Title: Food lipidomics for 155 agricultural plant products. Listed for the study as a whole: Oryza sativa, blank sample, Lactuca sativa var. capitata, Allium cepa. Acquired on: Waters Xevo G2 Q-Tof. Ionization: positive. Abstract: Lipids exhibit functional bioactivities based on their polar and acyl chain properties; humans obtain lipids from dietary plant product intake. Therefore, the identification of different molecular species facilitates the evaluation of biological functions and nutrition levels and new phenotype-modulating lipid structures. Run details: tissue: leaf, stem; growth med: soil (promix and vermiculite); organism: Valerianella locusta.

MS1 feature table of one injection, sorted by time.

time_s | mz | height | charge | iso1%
407 | 581.5517 | 2.9e2 | - | -
407 | 865.6855 | 1.1e3 | - | -
407 | 1052.8379 | 8.4e2 | 1 | 62
407 | 895.5553 | 4.1e2 | - | -
407 | 611.5906 | 3.6e2 | - | -
407 | 468.5038 | 3.0e2 | - | -
408 | 857.5132 | 1.1e3 | 1 | 41
408 | 595.4760 | 8.4e2 | - | -
408 | 580.4714 | 8.4e2 | - | -
408 | 782.5582 | 7.7e2 | - | -
408 | 701.6545 | 6.5e2 | - | -
408 | 757.4740 | 5.7e2 | - | -
408 | 757.5625 | 5.4e2 | - | -
408 | 884.7311 | 4.1e2 | - | -
408 | 783.5851 | 3.0e2 | - | -
409 | 1465.9947 | 1.0e3 | - | -
409 | 815.6272 | 7.0e2 | - | -
409 | 610.6245 | 5.1e2 | - | -
409 | 757.4897 | 3.8e2 | 2 | 139
409 | 751.6427 | 3.0e2 | - | -
409 | 625.4583 | 2.9e2 | - | -
409 | 129.1025 | 2.6e2 | - | -
409 | 690.4971 | 1.1e3 | 1 | 44
409 | 766.6336 | 6.4e2 | - | -
409 | 661.6244 | 4.5e2 | - | -
409 | 760.5761 | 4.2e2 | - | -
409 | 1102.8723 | 4.1e2 | - | -
409 | 1447.9591 | 3.6e2 | - | -
409 | 758.4909 | 3.4e2 | - | -
410 | 893.5148 | 7.8e2 | - | -
410 | 784.5590 | 4.3e2 | - | -
410 | 850.6848 | 5.4e2 | - | -
410 | 1104.8583 | 4.8e2 | - | -
410 | 1467.9108 | 3.8e2 | - | -
410 | 1461.9877 | 2.9e2 | - | -
410 | 696.6555 | 2.8e2 | - | -
411 | 780.5492 | 8.9e2 | 1 | 40
411 | 1445.9199 | 4.5e2 | - | -
411 | 871.7116 | 5.8e2 | - | -
411 | 874.5673 | 5.6e2 | - | -
